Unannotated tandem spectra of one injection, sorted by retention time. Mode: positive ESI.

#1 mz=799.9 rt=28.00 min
mz: 359.7, int: 0.225
mz: 426.6, int: 0.141
mz: 478.8, int: 0.340
mz: 521.4, int: 0.357
mz: 549.1, int: 0.468
mz: 574.5, int: 0.813
mz: 672.4, int: 0.139
mz: 721.0, int: 0.086
mz: 752.1, int: 0.233
mz: 764.0, int: 0.668
mz: 781.3, int: 0.089
mz: 788.3, int: 0.192
mz: 794.4, int: 0.303
mz: 800.2, int: 1.000

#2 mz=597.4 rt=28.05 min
mz: 186.3, int: 0.166
mz: 193.6, int: 0.120
mz: 298.7, int: 0.130
mz: 305.6, int: 0.318
mz: 354.7, int: 0.457
mz: 361.5, int: 0.586
mz: 362.1, int: 0.153
mz: 410.3, int: 0.189
mz: 417.5, int: 0.621
mz: 418.3, int: 0.158
mz: 466.8, int: 0.272
mz: 467.8, int: 0.108
mz: 480.5, int: 0.104
mz: 485.1, int: 0.421
mz: 498.3, int: 0.270
mz: 541.3, int: 1.000
mz: 578.9, int: 0.532
mz: 580.0, int: 0.169

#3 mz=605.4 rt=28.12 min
mz: 306.4, int: 0.041
mz: 313.7, int: 0.041
mz: 369.0, int: 0.032
mz: 369.7, int: 0.082
mz: 409.9, int: 0.041
mz: 425.6, int: 0.265
mz: 493.0, int: 0.567
mz: 549.1, int: 1.000
mz: 594.9, int: 0.272
mz: 596.0, int: 0.072
mz: 605.0, int: 0.079

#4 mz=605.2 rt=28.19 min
mz: 313.7, int: 0.034
mz: 369.8, int: 0.112
mz: 410.3, int: 0.046
mz: 418.5, int: 0.036
mz: 425.5, int: 0.201
mz: 436.7, int: 0.033
mz: 482.7, int: 0.036
mz: 493.0, int: 0.489
mz: 549.1, int: 1.000
mz: 594.9, int: 0.456
mz: 604.9, int: 0.056

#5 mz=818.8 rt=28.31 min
mz: 346.6, int: 0.089
mz: 492.2, int: 0.283
mz: 592.3, int: 0.147
mz: 645.3, int: 0.289
mz: 667.3, int: 0.123
mz: 697.3, int: 0.095
mz: 715.1, int: 0.326
mz: 772.2, int: 0.179
mz: 800.3, int: 0.161
mz: 802.7, int: 0.168
mz: 818.8, int: 1.000

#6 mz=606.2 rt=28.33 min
mz: 410.1, int: 0.032
mz: 425.7, int: 0.080
mz: 493.2, int: 0.320
mz: 549.3, int: 1.000
mz: 550.2, int: 0.051
mz: 594.9, int: 0.080
mz: 595.9, int: 0.032

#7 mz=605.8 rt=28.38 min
mz: 409.9, int: 0.031
mz: 418.4, int: 0.053
mz: 425.5, int: 0.060
mz: 493.1, int: 0.391
mz: 549.3, int: 1.000
mz: 595.0, int: 0.147
mz: 605.8, int: 0.039

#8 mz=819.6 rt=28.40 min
mz: 341.1, int: 0.122
mz: 358.2, int: 0.128
mz: 536.1, int: 0.327
mz: 601.4, int: 0.212
mz: 618.6, int: 0.072
mz: 623.7, int: 0.053
mz: 716.0, int: 0.190
mz: 760.4, int: 0.083
mz: 790.1, int: 0.050
mz: 801.1, int: 0.043
mz: 819.4, int: 1.000

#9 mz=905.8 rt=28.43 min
mz: 266.9, int: 0.038
mz: 280.7, int: 0.032
mz: 298.2, int: 0.094
mz: 324.9, int: 0.113
mz: 340.8, int: 0.068
mz: 344.6, int: 0.047
mz: 354.7, int: 0.237
mz: 358.4, int: 0.498
mz: 372.4, int: 0.051
mz: 428.7, int: 1.000
mz: 502.7, int: 0.034
mz: 609.2, int: 0.043
mz: 888.3, int: 0.041

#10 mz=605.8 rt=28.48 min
mz: 410.2, int: 0.074
mz: 418.7, int: 0.043
mz: 425.9, int: 0.071
mz: 437.0, int: 0.036
mz: 493.3, int: 0.419
mz: 549.3, int: 1.000
mz: 595.0, int: 0.177

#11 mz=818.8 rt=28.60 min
mz: 339.2, int: 0.313
mz: 401.1, int: 0.300
mz: 404.1, int: 0.076
mz: 418.8, int: 0.251
mz: 490.0, int: 0.377
mz: 577.8, int: 0.107
mz: 603.3, int: 0.075
mz: 715.1, int: 0.187
mz: 730.0, int: 0.239
mz: 794.8, int: 0.139
mz: 805.3, int: 1.000
mz: 818.4, int: 0.327

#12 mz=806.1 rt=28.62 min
mz: 413.0, int: 1.000
mz: 414.0, int: 0.394
mz: 414.9, int: 0.352
mz: 497.3, int: 0.366
mz: 542.3, int: 0.126
mz: 595.3, int: 0.128
mz: 614.3, int: 0.075
mz: 617.2, int: 0.179
mz: 624.8, int: 0.406
mz: 644.9, int: 0.148
mz: 657.0, int: 0.212
mz: 674.9, int: 0.035
mz: 736.6, int: 0.645
mz: 753.1, int: 0.179
mz: 778.5, int: 0.097
mz: 790.6, int: 0.303
mz: 806.3, int: 0.149

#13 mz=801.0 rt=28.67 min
mz: 357.5, int: 0.140
mz: 625.9, int: 0.211
mz: 688.9, int: 0.233
mz: 743.1, int: 1.000
mz: 788.4, int: 0.055
mz: 800.7, int: 0.148
mz: 801.4, int: 0.748

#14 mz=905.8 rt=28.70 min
mz: 281.0, int: 0.032
mz: 284.5, int: 0.046
mz: 298.5, int: 0.111
mz: 324.9, int: 0.054
mz: 340.7, int: 0.033
mz: 354.8, int: 0.219
mz: 357.7, int: 0.035
mz: 358.4, int: 0.399
mz: 428.7, int: 1.000
mz: 502.6, int: 0.047

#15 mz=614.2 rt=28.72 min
mz: 254.4, int: 0.179
mz: 314.9, int: 0.294
mz: 356.5, int: 0.168
mz: 362.0, int: 0.519
mz: 417.5, int: 0.627
mz: 418.2, int: 1.000
mz: 439.7, int: 0.537
mz: 446.8, int: 0.788
mz: 462.6, int: 0.774
mz: 485.5, int: 0.711
mz: 497.3, int: 0.381
mz: 499.0, int: 0.292
mz: 568.9, int: 0.544
mz: 575.1, int: 0.347
mz: 575.8, int: 0.440
mz: 576.8, int: 0.213
mz: 610.2, int: 0.848
mz: 610.8, int: 0.309

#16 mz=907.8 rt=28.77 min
mz: 284.8, int: 0.107
mz: 298.5, int: 0.074
mz: 325.0, int: 0.065
mz: 326.0, int: 0.087
mz: 327.0, int: 0.059
mz: 343.4, int: 0.064
mz: 354.8, int: 0.377
mz: 355.8, int: 0.241
mz: 357.6, int: 0.069
mz: 358.4, int: 0.580
mz: 359.5, int: 0.267
mz: 360.5, int: 0.058
mz: 428.8, int: 1.000
mz: 429.7, int: 0.954
mz: 430.7, int: 0.070
mz: 502.6, int: 0.108
mz: 503.7, int: 0.056
mz: 905.9, int: 0.085

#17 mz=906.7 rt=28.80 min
mz: 266.9, int: 0.040
mz: 280.7, int: 0.031
mz: 284.7, int: 0.034
mz: 298.5, int: 0.049
mz: 325.1, int: 0.058
mz: 340.7, int: 0.056
mz: 342.3, int: 0.062
mz: 354.7, int: 0.292
mz: 358.4, int: 0.403
mz: 428.7, int: 1.000
mz: 429.8, int: 0.087
mz: 502.7, int: 0.069

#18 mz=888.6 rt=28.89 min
mz: 262.6, int: 0.256
mz: 383.3, int: 0.422
mz: 546.2, int: 0.225
mz: 560.8, int: 0.231
mz: 661.2, int: 1.000
mz: 695.0, int: 0.319
mz: 779.2, int: 0.058
mz: 851.7, int: 0.398
mz: 853.1, int: 0.240
mz: 855.6, int: 0.104
mz: 870.5, int: 0.207
mz: 888.7, int: 0.261

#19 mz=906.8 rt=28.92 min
mz: 266.8, int: 0.037
mz: 280.8, int: 0.036
mz: 298.5, int: 0.061
mz: 325.1, int: 0.094
mz: 340.8, int: 0.067
mz: 342.1, int: 0.038
mz: 354.8, int: 0.243
mz: 355.8, int: 0.037
mz: 358.4, int: 0.442
mz: 359.5, int: 0.055
mz: 428.7, int: 1.000
mz: 429.7, int: 0.153
mz: 502.5, int: 0.053

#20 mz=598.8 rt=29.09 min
mz: 298.4, int: 0.053
mz: 299.3, int: 0.145
mz: 354.4, int: 0.045
mz: 355.3, int: 0.179
mz: 356.7, int: 0.064
mz: 361.6, int: 0.033
mz: 410.1, int: 0.060
mz: 411.2, int: 0.221
mz: 417.7, int: 0.045
mz: 418.6, int: 0.048
mz: 466.9, int: 0.081
mz: 468.8, int: 0.075
mz: 485.2, int: 0.061
mz: 486.1, int: 0.177
mz: 542.1, int: 1.000
mz: 579.0, int: 0.032
mz: 579.9, int: 0.114
mz: 580.9, int: 0.175

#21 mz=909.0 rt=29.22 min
mz: 280.9, int: 0.072
mz: 298.6, int: 0.069
mz: 299.6, int: 0.063
mz: 327.0, int: 0.068
mz: 343.5, int: 0.068
mz: 344.4, int: 0.061
mz: 354.8, int: 0.362
mz: 355.7, int: 0.148
mz: 356.7, int: 0.224
mz: 357.9, int: 0.181
mz: 358.5, int: 0.279
mz: 359.5, int: 0.189
mz: 360.5, int: 0.229
mz: 428.7, int: 0.953
mz: 429.7, int: 0.695
mz: 430.7, int: 1.000
mz: 431.7, int: 0.119
mz: 518.9, int: 0.102

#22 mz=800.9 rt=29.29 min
mz: 529.6, int: 0.157
mz: 605.0, int: 0.318
mz: 653.1, int: 0.091
mz: 801.1, int: 1.000

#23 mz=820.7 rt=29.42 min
mz: 439.0, int: 0.254
mz: 564.2, int: 1.000
mz: 628.9, int: 0.338
mz: 634.1, int: 0.101
mz: 684.1, int: 0.201
mz: 697.3, int: 0.794
mz: 731.8, int: 0.540
mz: 771.5, int: 0.201
mz: 804.5, int: 0.611

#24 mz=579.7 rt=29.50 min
mz: 263.2, int: 0.280
mz: 294.8, int: 0.233
mz: 328.4, int: 0.212
mz: 440.5, int: 0.283
mz: 447.9, int: 0.394
mz: 448.6, int: 0.529
mz: 450.6, int: 0.418
mz: 465.7, int: 0.309
mz: 490.3, int: 0.400
mz: 502.6, int: 0.244
mz: 508.9, int: 0.342
mz: 523.0, int: 0.496
mz: 535.5, int: 0.321
mz: 538.4, int: 0.252
mz: 555.3, int: 1.000
mz: 563.5, int: 0.329
mz: 570.5, int: 0.353
mz: 579.3, int: 0.354

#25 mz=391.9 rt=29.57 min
mz: 148.9, int: 1.000
mz: 166.7, int: 0.397
mz: 259.3, int: 0.045
mz: 260.4, int: 0.306
mz: 278.1, int: 0.071
mz: 278.7, int: 0.841

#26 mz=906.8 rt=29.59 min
mz: 298.5, int: 0.040
mz: 325.0, int: 0.115
mz: 340.8, int: 0.043
mz: 354.8, int: 0.326
mz: 355.9, int: 0.033
mz: 357.6, int: 0.036
mz: 358.4, int: 0.342
mz: 359.4, int: 0.047
mz: 428.7, int: 1.000
mz: 429.8, int: 0.126
mz: 502.6, int: 0.072

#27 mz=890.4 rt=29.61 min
mz: 364.9, int: 0.130
mz: 496.5, int: 0.584
mz: 499.0, int: 1.000
mz: 605.4, int: 0.129
mz: 612.4, int: 0.549
mz: 667.0, int: 0.299
mz: 707.4, int: 0.678
mz: 785.2, int: 0.118
mz: 857.9, int: 0.119
mz: 871.5, int: 0.914
mz: 890.4, int: 0.368

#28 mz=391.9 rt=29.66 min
mz: 112.5, int: 0.042
mz: 148.9, int: 1.000
mz: 166.6, int: 0.431
mz: 259.0, int: 0.045
mz: 260.3, int: 0.338
mz: 278.6, int: 0.867

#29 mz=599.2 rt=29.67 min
mz: 242.9, int: 0.132
mz: 298.3, int: 0.093
mz: 299.4, int: 0.132
mz: 300.1, int: 0.213
mz: 306.2, int: 0.084
mz: 347.3, int: 0.091
mz: 355.3, int: 0.265
mz: 356.4, int: 0.130
mz: 391.7, int: 0.086
mz: 410.5, int: 0.174
mz: 411.7, int: 0.279
mz: 418.5, int: 0.107
mz: 467.8, int: 0.073
mz: 486.1, int: 0.369
mz: 541.9, int: 0.105
mz: 542.6, int: 1.000
mz: 580.9, int: 0.359
mz: 581.9, int: 0.177

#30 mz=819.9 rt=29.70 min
mz: 479.7, int: 0.341
mz: 497.5, int: 0.131
mz: 579.6, int: 0.366
mz: 591.0, int: 0.200
mz: 689.6, int: 0.446
mz: 690.7, int: 0.384
mz: 713.4, int: 0.131
mz: 731.4, int: 0.693
mz: 748.3, int: 0.204
mz: 755.7, int: 0.039
mz: 782.8, int: 0.219
mz: 801.5, int: 0.141
mz: 820.2, int: 1.000

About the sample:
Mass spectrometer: LCQ Advantage
Run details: treatment: untreated; run type: medium control
Data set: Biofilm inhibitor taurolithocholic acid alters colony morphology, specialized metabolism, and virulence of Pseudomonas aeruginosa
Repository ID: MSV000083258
